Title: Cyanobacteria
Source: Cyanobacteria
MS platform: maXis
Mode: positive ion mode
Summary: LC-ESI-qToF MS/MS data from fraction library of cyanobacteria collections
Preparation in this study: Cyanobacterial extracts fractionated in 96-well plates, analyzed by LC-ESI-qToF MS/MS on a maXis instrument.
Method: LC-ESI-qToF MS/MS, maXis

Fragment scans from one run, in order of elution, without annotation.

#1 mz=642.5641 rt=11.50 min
strong (>30%): 639.727 640.750
medium (5-30%): 125.995 129.977 255.245 263.244 283.279 371.338 372.349 383.403 389.884 399.437 479.568 503.725 520.819 542.742 543.759 576.782 577.661 594.720 596.750 598.176 610.379 613.708 622.757 623.750 628.749 639.784 639.850 640.889

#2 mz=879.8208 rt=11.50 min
strong (>30%): 201.259 227.058 233.011 236.283 245.264 295.086 302.332 321.378 342.326 384.456 385.096 389.467 399.389 408.486 429.463 494.805 497.303 498.129 546.630 567.155 588.561 588.648 588.721 618.747 625.676 664.756 680.812 787.946 795.934 810.782 847.003 875.502 876.249 877.812 877.962 878.052

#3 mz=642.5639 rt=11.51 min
strong (>30%): 622.741 639.719 640.756
medium (5-30%): 147.189 281.312 295.361 324.339 334.232 354.381 368.407 381.359 381.394 404.433 408.413 418.453 498.681 503.752 509.801 519.686 542.746 543.762 581.797 598.161 599.745 611.727 612.229 613.678 621.716 628.694 638.723 639.825 640.822

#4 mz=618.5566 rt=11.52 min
strong (>30%): 365.345 366.380 518.253 582.680 599.732 600.747 602.714 603.714 616.696
medium (5-30%): 125.996 150.030 231.267 283.339 289.304 303.333 331.305 332.390 334.399 365.425 379.374 505.236 515.723 522.720 523.730 538.719 538.852 539.612 564.783 586.179 602.131 615.425 616.927

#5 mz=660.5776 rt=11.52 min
strong (>30%): 73.086 125.994 143.011 159.043 184.979 185.223 227.056 229.063 257.198 271.275 272.318 354.403 369.099 386.378 406.389 417.360 418.396 419.404 420.429 436.421 538.622 562.699 576.656 593.763 619.723 620.759 623.705 640.462 656.877 657.632 657.754 657.826 658.686 658.726 658.805 658.850

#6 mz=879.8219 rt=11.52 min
strong (>30%): 147.187 167.000 227.063 270.089 285.279 303.198 317.394 363.423 369.324 393.378 404.441 493.516 497.534 505.791 542.765 566.672 585.523 606.710 609.673 622.680 625.599 628.739 644.731 656.617 670.903 695.542 710.822 730.900 747.018 747.873 795.013 809.817 831.894 844.523 877.050 878.076

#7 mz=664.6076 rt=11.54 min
strong (>30%): 661.754 661.820 662.760
medium (5-30%): 131.146 146.188 172.202 219.203 223.000 227.061 302.045 363.098 388.101 394.394 396.410 398.391 431.118 435.447 436.425 437.410 438.439 494.369 499.155 510.236 525.820 579.695 598.638 599.660 620.724 623.694 624.822 639.152 646.865 660.866 662.691 662.887 663.076

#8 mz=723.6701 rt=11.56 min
strong (>30%): 469.500 470.508 495.530 496.530 642.725 685.764 720.159
medium (5-30%): 109.082 127.095 143.012 163.136 243.201 339.697 352.987 423.092 448.469 448.498 470.560 471.514 473.537 480.776 497.535 582.790 624.269 652.768 655.759 656.722 660.740 661.203 678.834 682.758 687.329 719.859 721.814

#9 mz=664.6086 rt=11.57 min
strong (>30%): 661.749 662.758
medium (5-30%): 143.006 151.110 213.267 215.263 227.061 306.022 337.320 355.385 363.101 366.232 381.358 394.384 396.404 409.395 418.393 420.434 438.438 450.536 452.732 457.062 499.133 593.656 594.790 598.715 598.759 600.294 621.733 623.702 623.802 624.695 625.717 640.708 662.151 662.840

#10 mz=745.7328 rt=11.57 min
strong (>30%): 709.723
medium (5-30%): 710.725 711.714
weak (<5%): 251.289 517.628 653.645 693.682

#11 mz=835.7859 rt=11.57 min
strong (>30%): 227.059 431.118 697.830 703.195 773.889
medium (5-30%): 163.014 197.208 223.241 271.205 323.676 357.388 363.095 413.477 418.991 497.551 501.595 537.563 567.152 574.735 580.131 599.729 604.280 640.320 652.846 655.912 664.797 665.774 696.885 699.810 724.809 774.040 781.711 812.664 832.034 833.022 833.998

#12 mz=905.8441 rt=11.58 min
strong (>30%): 227.059 591.540 773.889 774.892 903.541 904.080
medium (5-30%): 251.279 363.104 413.473 457.479 460.434 468.749 497.552 561.608 567.160 572.704 587.672 592.544 627.506 635.174 637.729 650.727 700.763 705.804 835.283 836.872 837.892 838.882 863.861 876.484 902.015 902.539 903.071 903.621 903.854 903.974

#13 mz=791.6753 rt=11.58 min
strong (>30%): 723.852 724.856
medium (5-30%): 203.164 229.231 243.192 315.379 469.507 500.517 522.647 533.607 553.547 559.708 624.662 633.774 660.743 695.000 709.725 720.688 723.555 724.573 725.856 726.849 728.745 787.336 787.977 788.794 788.986 789.873 789.924 789.976
weak (<5%): 134.135 394.349 494.818 745.823 746.228 760.289

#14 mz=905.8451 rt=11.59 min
strong (>30%): 227.061 363.105 592.543 773.884 774.893 835.847 835.885 903.075
medium (5-30%): 159.047 175.169 191.230 249.273 295.091 320.390 365.349 394.998 404.997 438.722 479.571 497.543 499.133 515.510 519.939 561.726 591.548 673.891 703.201 722.705 723.861 774.743 778.987 902.157 903.034 903.919 904.081 904.093

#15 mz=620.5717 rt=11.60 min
strong (>30%): 618.712
medium (5-30%): 95.128 200.179 221.280 227.061 248.297 284.187 289.315 293.827 304.277 334.404 349.344 353.075 365.354 366.357 366.396 379.371 382.362 419.236 438.464 469.253 481.089 490.548 497.259 522.716 532.431 535.683 550.442 585.768 591.176 602.708 603.713 617.720 617.768 618.806

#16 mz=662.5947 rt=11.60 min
strong (>30%): 660.745
medium (5-30%): 86.080 125.997 157.161 227.064 249.270 297.321 317.968 363.103 365.417 387.392 394.408 395.381 404.389 406.485 409.413 420.411 422.438 431.122 433.435 436.423 438.442 449.405 454.436 457.373 491.571 495.813 522.707 537.652 551.036 595.807 602.584 604.775 623.678 659.732 660.839

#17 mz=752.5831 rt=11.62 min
strong (>30%): 709.723 710.726 711.723
medium (5-30%): 618.705 693.681 712.725 749.882 750.761 750.885
weak (<5%): 495.532 713.731

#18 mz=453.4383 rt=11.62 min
strong (>30%): 187.124
medium (5-30%): 159.042 227.061 235.234 266.736 318.821 319.343 385.373 386.421 394.231 413.477 414.457 415.179 420.415 438.422 451.461 453.434

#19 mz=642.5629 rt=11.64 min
strong (>30%): 640.753
medium (5-30%): 115.141 125.996 159.036 185.052 226.231 249.192 262.028 266.168 303.334 356.396 364.677 367.113 371.343 397.379 407.823 433.121 441.086 475.475 477.674 503.587 545.774 554.420 562.743 569.728 576.671 598.751 605.374 605.496 622.750 622.785 638.716 639.720 639.917

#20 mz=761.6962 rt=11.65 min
strong (>30%): 98.082 227.064 291.342 319.347 363.108 374.345 387.326 410.287 479.542 484.532 494.804 495.069 495.812 497.546 498.550 505.519 510.543 545.533 563.592 575.587 591.661 593.580 600.841 623.697 627.169 640.876 697.024 718.821 757.914 758.400 758.914 759.840 759.930 759.968 760.099 761.697

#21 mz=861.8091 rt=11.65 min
strong (>30%): 227.054 231.106 325.376 417.446 494.813 495.795 497.553 637.700 637.796 662.756 723.844 724.862 725.931 797.868 799.823 859.884
medium (5-30%): 249.116 305.315 334.410 355.142 378.454 467.561 483.536 495.539 508.789 545.667 583.589 657.025 725.852 729.843 749.874 795.849 814.079 825.832 858.000 859.137

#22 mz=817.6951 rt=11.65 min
strong (>30%): 749.878 750.884
medium (5-30%): 227.058 232.113 259.197 299.226 309.371 359.378 363.382 377.397 379.167 430.371 495.530 495.597 496.536 497.708 521.507 522.704 531.656 618.722 680.766 685.777 745.922 749.962 751.897 752.896 771.879 786.434 791.913 815.027 815.913 815.976
weak (<5%): 445.499 485.703 568.214 749.736

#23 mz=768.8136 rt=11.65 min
strong (>30%): 227.063 497.550
medium (5-30%): 159.040 200.179 203.156 221.170 231.107 284.117 291.335 295.272 333.403 334.410 363.099 363.321 380.361 421.486 432.141 447.981 473.294 473.325 495.551 496.658 499.081 499.146 517.531 518.553 623.292 632.727 635.177 637.713 697.819 727.970 765.854 765.899 765.992 766.862

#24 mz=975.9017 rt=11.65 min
strong (>30%): 182.183 187.162 227.062 253.002 295.081 333.254 363.102 487.574 492.579 494.808 517.544 519.541 521.548 584.503 585.814 603.710 607.678 632.737 689.770 703.203 762.939 771.232 773.890 774.908 775.895 779.928 783.433 812.876 839.265 907.271 914.083 931.915 931.958 973.179 973.295 974.174

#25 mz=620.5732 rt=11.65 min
strong (>30%): 602.708 603.715 618.711
medium (5-30%): 127.993 143.013 172.922 289.317 303.335 309.928 334.402 347.420 365.356 366.346 366.380 366.416 367.376 370.059 381.352 385.046 417.255 454.140 476.726 510.799 520.662 520.826 522.722 555.091 561.732 585.196 604.727 616.908 617.209 617.655 617.711

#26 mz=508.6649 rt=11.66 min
strong (>30%): 135.177 216.003 224.224 227.055 251.898 302.966 308.147 323.949 371.328 410.908 412.119 434.269 456.025 477.491 490.051 490.805 495.676 503.336 506.606 507.063
medium (5-30%): 439.355 505.661

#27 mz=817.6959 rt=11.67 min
strong (>30%): 749.881 750.886
medium (5-30%): 137.124 325.401 364.175 428.914 494.809 495.534 535.532 745.926 751.893 752.893 771.881 772.881 815.032 815.911 815.969 816.021
weak (<5%): 100.137 385.358 427.432 494.684 513.687 548.652 701.851 720.845 745.762 754.749 775.891 814.420 814.946

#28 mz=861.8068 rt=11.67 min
strong (>30%): 124.966 149.088 215.187 227.069 248.288 307.354 494.806 495.523 495.814 496.567 504.927 517.598 532.496 572.758 583.637 613.806 636.725 641.743 658.715 660.755 662.759 710.732 723.844 724.852 730.798 791.679 796.766 799.928 800.196 829.015 845.353 858.017 858.057 859.125 860.033

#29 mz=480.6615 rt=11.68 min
strong (>30%): 256.260 298.696 324.314 343.298 398.916 441.504 445.499 463.730 464.720 470.773 476.723 478.740

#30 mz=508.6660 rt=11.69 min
strong (>30%): 508.669
medium (5-30%): 227.007 439.254
weak (<5%): 97.124 172.208 217.929 223.276 227.201 252.156 263.871 285.357 373.303 424.908 461.904 466.449 468.321 485.045 505.471 506.536 506.683

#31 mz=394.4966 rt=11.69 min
strong (>30%): 142.151 149.174 156.174 158.999 168.992 178.099 198.230 212.253 226.272 227.002 273.205 336.410 338.421 391.937 392.335

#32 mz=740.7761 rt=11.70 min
strong (>30%): 251.220 495.522 517.508
medium (5-30%): 133.017 137.134 142.968 148.965 161.201 179.183 200.232 211.251 243.232 267.264 284.061 291.269 299.323 305.050 337.360 340.338 356.283 361.361 423.350 463.491 464.490 466.492 494.689 518.508 518.938 547.604 580.705 606.558 674.598 683.661 716.327 738.710 740.782

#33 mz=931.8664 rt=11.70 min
strong (>30%): 931.871
medium (5-30%): 105.098 187.119 227.005 294.997 491.298 497.450 626.393 629.574 664.614 730.598 761.714 799.723 800.719 827.764 895.923 900.761 929.259 929.831 929.890
weak (<5%): 146.146 207.954 438.324 494.686 503.386 507.455 536.752 544.540 599.136 637.253 676.489 686.573 725.764 865.844 868.941 927.912

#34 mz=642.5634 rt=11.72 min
strong (>30%): 125.934 250.137 302.247 334.278 371.159 386.259 464.456 602.987 639.406 640.448 640.945
medium (5-30%): 184.892 192.129 228.952 249.149 266.760 283.252 283.279 284.274 299.273 310.149 349.171 395.174 408.940 458.238 530.513 538.518 541.441 541.492 543.383 580.426 585.495 606.873 612.430 639.880 640.801

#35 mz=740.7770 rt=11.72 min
strong (>30%): 251.160 495.404 517.383
medium (5-30%): 91.053 121.099 161.132 177.993 179.143 180.144 192.069 211.208 250.218 252.167 277.216 285.238 299.254 362.928 411.176 412.319 430.936 463.377 464.382 478.891 486.472 496.404 517.454 518.104 518.382 549.560 655.512 674.440 674.495 676.443 737.649 738.506 738.571

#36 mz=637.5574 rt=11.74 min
strong (>30%): 168.953 226.949 362.920 379.190 395.182 430.913 634.415 635.459
medium (5-30%): 133.086 142.936 177.113 182.964 186.079 200.184 214.075 221.238 224.130 230.125 261.251 276.087 282.141 283.259 284.295 285.148 294.248 303.195 386.422 527.023 536.549 567.459 572.843 585.163 606.403 621.456 634.508 635.414

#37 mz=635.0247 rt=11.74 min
strong (>30%): 158.962 226.948 303.188 362.926 379.189 430.919 632.430 633.424
medium (5-30%): 133.109 142.936 168.957 169.055 226.978 241.118 268.157 276.266 283.259 311.290 318.241 344.232 394.776 395.180 431.909 471.301 487.447 494.551 498.909 536.577 609.750 616.446 617.983 620.441 631.507 631.947 632.485 632.599

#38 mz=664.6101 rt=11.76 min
strong (>30%): 662.440
medium (5-30%): 115.086 214.174 226.952 296.328 321.741 351.187 362.202 362.925 391.187 396.216 400.363 430.911 431.911 438.228 445.456 480.566 521.233 534.414 543.477 553.966 593.378 594.393 594.501 595.518 617.554 620.436 660.435 661.281 661.435 661.580 662.750

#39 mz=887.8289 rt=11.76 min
strong (>30%): 494.567 618.410 749.519 750.516 751.532
medium (5-30%): 115.107 169.061 226.945 233.188 237.115 244.122 285.252 323.220 337.159 362.922 398.160 407.245 407.313 437.346 461.209 469.287 484.159 496.590 497.313 522.585 550.514 575.262 628.442 633.450 659.511 755.382 767.211 884.780 885.481 885.568 887.819

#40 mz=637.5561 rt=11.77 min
strong (>30%): 158.963 214.270 226.952 233.066 303.192 362.931 379.188 395.186 430.911 634.434 635.415 635.454
medium (5-30%): 228.959 244.100 258.279 275.229 284.295 287.196 298.287 316.232 343.141 348.786 349.198 378.167 380.192 382.159 394.737 432.913 520.591 521.583 584.938 620.424 633.426 634.500 634.643 635.902
